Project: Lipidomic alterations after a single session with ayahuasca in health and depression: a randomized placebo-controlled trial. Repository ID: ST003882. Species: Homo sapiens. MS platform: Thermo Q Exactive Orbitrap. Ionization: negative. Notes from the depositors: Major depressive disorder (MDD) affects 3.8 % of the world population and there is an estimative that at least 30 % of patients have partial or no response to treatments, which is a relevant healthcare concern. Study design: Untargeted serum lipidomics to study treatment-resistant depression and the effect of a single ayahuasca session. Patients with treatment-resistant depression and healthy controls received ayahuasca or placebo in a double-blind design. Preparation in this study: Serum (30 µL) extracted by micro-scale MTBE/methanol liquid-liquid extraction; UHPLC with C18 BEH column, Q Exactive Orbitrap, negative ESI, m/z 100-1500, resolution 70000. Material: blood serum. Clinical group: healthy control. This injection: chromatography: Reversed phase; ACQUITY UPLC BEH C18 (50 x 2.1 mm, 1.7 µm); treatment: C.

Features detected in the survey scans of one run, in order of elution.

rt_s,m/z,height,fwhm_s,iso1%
667,429.2129,2.3e5,11,-
667,313.2385,2.1e5,5,-
667,318.0367,1.7e5,6,-
668,141.0124,2.9e5,5,-
668,396.9830,2.8e5,5,-
668,422.3027,2.6e5,16,-
668,151.0400,2.5e5,31,-
669,297.0082,3.4e5,61,-
669,876.5734,3.0e5,9,-
669,125.0431,2.8e5,7,-
669,643.5557,2.7e5,6,-
669,216.0046,2.4e5,7,-
669,539.3244,1.8e5,5,-
669,926.5795,3.8e5,9,-
669,937.5948,3.3e5,12,-
669,702.5970,3.0e5,15,-
669,447.2716,2.9e5,9,-
669,345.1921,2.9e5,15,-
669,603.2514,2.8e5,14,-
669,615.2694,2.2e5,9,-
670,1005.5548,3.9e5,9,-
670,982.5627,3.6e5,6,-
670,473.2394,3.1e5,14,-
670,101.0608,2.9e5,29,-
670,517.3019,2.9e5,10,-
670,224.0235,2.7e5,12,-
670,578.5964,2.7e5,9,-
670,365.2367,2.2e5,6,-
671,951.5636,2.8e5,10,-
671,264.1606,2.6e5,8,-
671,287.1503,2.3e5,7,-
671,1004.5556,3.6e5,14,-
671,840.5769,3.3e5,19,-
671,977.9224,2.4e5,14,-
671,1077.5940,2.2e5,5,-
672,925.5776,3.8e5,14,-
672,875.5714,3.7e5,12,-
672,1003.6077,3.7e5,14,86
672,882.6242,3.6e5,10,-
672,963.5519,3.3e5,12,-
672,300.0809,2.7e5,22,-
672,1075.5928,2.5e5,8,-
673,980.5637,3.8e5,12,-
673,881.6222,3.4e5,14,-
673,184.0980,2.3e5,8,-
673,669.2968,2.0e5,15,-
673,380.2556,1.9e5,7,-
674,800.5561,2.7e5,14,-
674,319.1765,2.6e5,12,-
674,355.1763,2.1e5,10,-
675,1007.5847,2.9e5,9,-
675,971.8334,2.1e5,6,-
675,377.9670,1.9e5,9,-
676,775.6872,3.5e5,17,-
676,313.1295,3.1e5,6,-
676,807.6219,2.7e5,19,-
676,187.0099,2.6e5,17,-
676,419.2403,2.6e5,6,-
676,871.5935,3.3e5,7,-
676,748.5840,3.0e5,6,-
676,445.2087,2.9e5,7,-
676,343.2127,2.4e5,6,-
676,1007.6325,2.0e5,4,-
676,281.1745,1.9e5,8,-
677,802.8104,3.8e5,9,-
677,898.6108,2.8e5,8,-
677,241.1809,2.7e5,13,-
677,859.6174,2.6e5,7,-
677,203.9827,2.6e5,14,-
677,313.1751,2.5e5,4,-
677,964.5514,2.3e5,8,-
677,379.1976,2.1e5,14,-
677,102.8510,2.1e5,7,-
678,747.5823,3.8e5,18,-
678,473.2799,3.7e5,103,-
678,212.1293,2.5e5,5,-
678,141.0615,1.8e5,4,-
679,1076.5938,2.9e5,7,-
679,141.0123,2.5e5,12,-
679,323.2208,3.3e5,118,-
679,873.5874,2.8e5,11,-
679,401.1816,2.3e5,6,-
680,202.0295,3.3e5,4,-
680,257.0521,2.4e5,27,-
681,459.3275,3.1e5,22,-
681,503.2866,2.3e5,13,-
681,216.9176,1.9e5,14,-
681,140.9723,1.7e5,14,-
682,620.6435,3.7e5,7,-
682,756.5703,3.4e5,12,-
682,517.3016,2.9e5,53,-
682,981.6048,2.2e5,8,-
682,194.9887,3.0e5,7,-
682,1112.5708,2.9e5,9,-
682,447.2240,2.1e5,6,-
682,437.0267,2.0e5,10,-
682,389.2907,1.7e5,12,-
683,843.8543,3.9e5,10,-
683,255.1603,1.9e5,6,-
683,432.9509,1.8e5,10,-
683,341.2230,1.8e5,14,-
683,409.3322,1.7e5,6,-
684,217.0136,3.7e5,8,-
684,170.9113,2.4e5,15,-
684,144.1111,2.3e5,14,-
684,264.1607,2.2e5,14,-
684,469.1581,2.2e5,25,-
684,461.2761,2.1e5,5,-
684,670.5745,2.0e5,9,-
684,341.1607,2.0e5,9,-
684,700.6176,2.5e5,14,-
684,489.1908,2.3e5,8,-
685,141.0226,3.6e5,31,-
685,487.2909,2.6e5,27,-
685,416.9760,2.3e5,8,-
685,465.9870,2.0e5,8,-
686,168.9142,3.2e5,87,-
686,535.5461,2.7e5,12,-
686,182.9887,2.1e5,15,-
687,521.5303,3.1e5,14,-
687,540.3470,2.3e5,12,-
687,467.3742,2.0e5,4,-
687,253.1074,2.0e5,5,-
687,885.9017,2.9e5,5,-
687,301.0108,2.7e5,40,-
687,194.9887,2.2e5,13,-
687,385.2235,2.1e5,16,-
688,280.9790,3.6e5,43,-
689,441.0179,2.2e5,17,-
689,401.2547,2.1e5,8,-
689,476.9830,1.7e5,7,-
689,269.1761,2.3e5,9,-
689,325.2013,2.0e5,7,-
690,501.3071,2.0e5,7,-
690,533.2965,1.8e5,6,-
691,847.6521,3.1e5,12,63
691,213.0769,2.8e5,7,-
691,193.9620,2.0e5,4,-
692,422.3021,2.7e5,82,-
692,347.2078,2.3e5,9,-
692,377.9670,2.1e5,11,-
692,377.2184,2.1e5,15,-
692,224.0234,1.9e5,25,-
692,927.9479,1.6e5,6,-
692,318.9953,2.0e5,9,-
693,208.0157,2.0e5,18,-
693,198.9757,2.0e5,15,-
693,271.1554,2.0e5,14,-
693,457.2808,1.9e5,9,-
693,495.2245,1.8e5,11,-
693,313.2748,1.6e5,5,-
694,358.9619,3.2e5,53,-
694,459.2242,2.1e5,7,-
694,520.9711,2.1e5,6,-
694,168.0303,1.6e5,5,-
694,396.1466,1.6e5,8,-
694,483.1733,2.4e5,14,-
694,101.0608,2.2e5,23,-
694,451.2109,2.0e5,9,-
694,591.5725,1.9e5,6,-
694,238.9895,1.6e5,6,-
694,371.2438,1.4e5,4,-
694,471.2599,1.3e5,6,-
695,577.5928,2.5e5,15,-
695,143.0350,2.4e5,16,-
695,267.1238,2.4e5,9,-
695,337.1424,1.7e5,4,-
696,745.7811,3.3e5,6,-
696,459.3274,3.1e5,72,-
696,369.1918,2.1e5,19,-
696,178.9783,2.0e5,9,-
696,150.0019,2.0e5,13,-
696,397.1625,1.8e5,5,-
697,289.1659,3.7e5,66,-
697,255.0878,2.0e5,6,-
697,391.1976,2.7e5,83,-
697,759.7960,2.5e5,6,-
697,282.2521,1.8e5,6,-
698,217.0138,3.3e5,13,-
698,410.1629,2.2e5,18,-
699,309.2051,3.3e5,92,-
699,447.2712,3.2e5,27,-
699,327.2178,2.4e5,17,-
699,387.2390,2.2e5,11,-
699,117.0558,2.1e5,14,-
699,353.3426,2.1e5,4,-
699,131.0714,2.1e5,14,-
699,170.9112,2.0e5,5,-
699,525.2471,1.7e5,6,-
700,523.2560,2.4e5,14,-
700,173.0042,3.0e5,61,-
700,149.0607,2.1e5,38,-
701,669.2960,2.5e5,14,-
701,159.1027,2.1e5,5,-
701,151.0764,2.1e5,5,-
701,394.2706,2.1e5,14,-
702,321.1112,2.2e5,11,-
702,377.1822,2.0e5,7,-
702,467.2053,1.9e5,4,-
702,247.1185,1.9e5,9,-
702,533.2964,1.8e5,5,-
702,537.4891,1.8e5,6,-
702,277.1293,1.5e5,4,-
702,561.3267,3.7e5,71,-
702,670.5740,3.4e5,12,-
702,515.3006,3.0e5,7,-
702,371.2803,2.5e5,32,-
702,135.0452,2.2e5,49,-
702,329.1970,2.1e5,5,-
702,385.2598,2.0e5,14,-
702,352.2132,1.8e5,11,-
702,145.0870,1.6e5,9,-
702,422.2049,1.6e5,8,-
703,801.8427,2.7e5,7,-
703,309.1111,2.5e5,14,-
703,211.0977,2.4e5,16,-
703,323.1687,2.3e5,8,-
703,365.2364,2.1e5,13,-
703,233.1030,2.0e5,12,-
703,341.3062,1.9e5,16,-
704,489.2707,3.2e5,89,-
704,313.2750,2.2e5,9,-
704,271.1555,2.2e5,4,-
705,487.2909,3.3e5,31,-
705,397.3321,3.2e5,69,-
705,475.1750,2.5e5,40,-
705,343.2126,2.4e5,26,-
705,315.2541,2.3e5,31,-
705,668.6028,2.3e5,12,-
705,227.0538,2.2e5,5,-
705,457.2450,3.4e5,87,-
705,447.2237,3.1e5,64,-
705,425.3275,3.1e5,74,-
705,321.1556,3.0e5,69,-
705,531.3173,2.7e5,35,-
705,418.2155,2.7e5,16,-
705,187.0099,2.4e5,16,-
705,283.1185,2.2e5,19,-
705,627.0183,2.1e5,13,-
705,467.3744,2.1e5,9,-
705,274.9716,2.0e5,6,-
705,387.2755,1.8e5,6,-
706,408.1899,3.3e5,95,-
706,165.0669,3.1e5,45,-
706,451.2109,2.8e5,5,-
706,423.4208,2.4e5,26,-
706,489.1912,2.4e5,18,-
706,311.1499,2.3e5,5,-
706,545.3332,2.2e5,11,-
706,494.2244,2.2e5,21,-
706,351.2520,2.2e5,25,-
706,437.1949,1.8e5,9,-
706,485.2757,1.7e5,5,-
707,403.2701,3.0e5,75,-
707,253.1435,2.6e5,53,-
707,206.1552,2.3e5,4,-
707,150.0019,2.0e5,8,-
707,141.0225,2.9e5,9,-
707,159.1027,2.0e5,7,-
708,317.1243,2.2e5,22,-
709,385.1874,2.9e5,78,-
710,684.5978,3.8e5,65,-
710,303.1815,3.8e5,71,-
710,299.2229,3.0e5,90,-
710,419.2653,2.7e5,68,-
710,431.1920,2.3e5,11,-
710,137.0608,2.2e5,11,-
710,301.0108,2.0e5,5,-
710,391.2340,2.0e5,9,-
710,515.3220,1.8e5,7,-
710,443.3014,1.7e5,7,-
710,461.2758,3.0e5,61,-
710,139.0765,2.7e5,83,-
710,281.1744,2.3e5,9,-
710,110.9758,2.3e5,35,-
710,166.0873,2.0e5,14,-
710,257.0521,1.6e5,7,-
710,447.0353,1.4e5,5,-
711,306.0267,2.2e5,13,-
711,424.3879,2.0e5,6,-
711,267.2333,2.0e5,4,-
712,101.0608,2.5e5,17,-
712,441.0181,2.3e5,9,-
712,397.1621,1.8e5,7,-
712,381.1687,1.7e5,5,-
713,387.2390,2.8e5,47,-
713,401.2544,2.6e5,45,-
713,432.9509,2.3e5,6,81
713,287.0448,1.9e5,7,-
713,291.1451,1.8e5,5,-
713,301.1295,3.8e5,90,-
713,213.0156,3.7e5,37,-
713,133.9918,3.5e5,83,-
713,436.1828,3.4e5,5,-
713,256.2002,3.3e5,89,-
713,367.2855,3.3e5,40,-
713,431.2653,3.0e5,23,-
713,536.2716,2.9e5,9,-
713,591.3190,2.9e5,7,-
713,197.9632,2.8e5,43,-
713,477.2703,2.7e5,24,-
713,392.1563,2.4e5,6,-
713,327.2178,2.3e5,32,-
713,355.2127,2.2e5,24,-
713,371.2442,1.9e5,10,-
714,487.2547,2.5e5,25,-
714,317.1243,2.3e5,9,-
714,264.1608,2.1e5,6,-
714,443.0457,2.0e5,4,-
714,477.2336,1.9e5,4,-
715,371.2076,3.9e5,116,-
715,429.2494,3.7e5,41,-
715,559.3127,1.6e5,5,-
715,382.3411,2.5e5,13,-
715,387.2756,2.0e5,4,-
715,489.1910,1.8e5,13,-
716,214.1532,3.2e5,85,-
716,282.2522,2.9e5,17,-
716,141.0532,2.6e5,6,-
716,533.2958,2.3e5,13,-
716,329.1971,2.3e5,47,-
716,243.0875,2.1e5,30,-
716,111.0452,1.9e5,8,-
716,257.0519,1.5e5,4,-
717,231.1238,2.3e5,21,-
717,297.1705,2.1e5,16,-
717,178.9783,2.1e5,7,-
717,214.1894,2.0e5,5,-
717,233.1030,1.9e5,12,-
718,469.0292,2.6e5,29,-
718,297.1347,2.6e5,30,-
718,321.1113,2.3e5,11,-
718,369.2645,2.3e5,28,-
718,187.0613,2.2e5,25,-
718,537.4887,2.0e5,12,-
718,126.9051,2.0e5,15,-
718,661.5482,3.8e5,22,-
718,229.1808,3.1e5,95,-
718,409.3323,3.1e5,36,-
718,385.2597,3.0e5,32,-
718,385.2234,2.9e5,59,-
718,359.2440,2.8e5,45,-
718,357.2284,2.6e5,81,-
718,197.0821,2.6e5,9,-
718,112.0769,2.5e5,69,-
718,508.2397,2.2e5,8,-
718,129.0306,1.8e5,12,-
719,215.1652,3.7e5,87,-
719,329.2334,3.4e5,73,-
719,311.2229,2.6e5,106,-
719,257.2396,2.6e5,22,-
719,243.1965,2.1e5,10,-
719,431.1918,1.7e5,5,-
720,285.1710,3.1e5,82,-
720,269.1396,3.0e5,101,-
720,217.0138,3.0e5,8,-
720,325.1423,2.6e5,13,-
720,475.2910,2.6e5,22,-
720,255.0877,2.5e5,22,-
720,413.2544,1.7e5,12,-
720,100.9336,1.7e5,5,-
720,427.3428,1.7e5,6,-
720,461.3123,1.7e5,6,-
721,199.1340,3.7e5,71,-
721,269.1761,3.2e5,80,-
721,445.2081,3.1e5,57,-
721,283.1186,3.0e5,64,-
721,311.2593,2.8e5,95,-
721,377.2182,2.5e5,39,-
721,545.3331,2.4e5,6,-
721,351.2519,2.2e5,17,-
721,477.2340,2.0e5,8,-
721,287.0449,2.0e5,9,-
721,167.0714,1.8e5,6,-
721,375.2390,3.3e5,59,-
721,399.2027,3.2e5,79,-
721,203.0926,2.3e5,19,-
721,195.1027,2.1e5,27,-
721,383.3531,1.7e5,7,-
721,270.2156,1.4e5,5,-
722,313.1297,3.1e5,69,-
722,447.2709,2.4e5,19,-
723,245.1395,3.3e5,73,-
723,151.0400,3.0e5,94,-
723,459.2239,2.6e5,19,-
723,495.4419,2.4e5,30,-
723,313.2023,1.9e5,7,-
723,281.1398,1.7e5,5,-
723,180.0667,1.6e5,4,-
723,341.2698,3.8e5,92,-
723,313.2386,3.8e5,94,-
723,478.2291,2.9e5,14,-
723,257.1761,2.8e5,87,-
723,280.9789,2.3e5,10,-
723,281.1745,2.3e5,16,-
723,144.1111,2.1e5,19,-
724,507.4781,3.8e5,77,-
724,401.1815,2.9e5,103,-
724,357.1559,2.7e5,48,-
724,208.0156,2.3e5,77,-
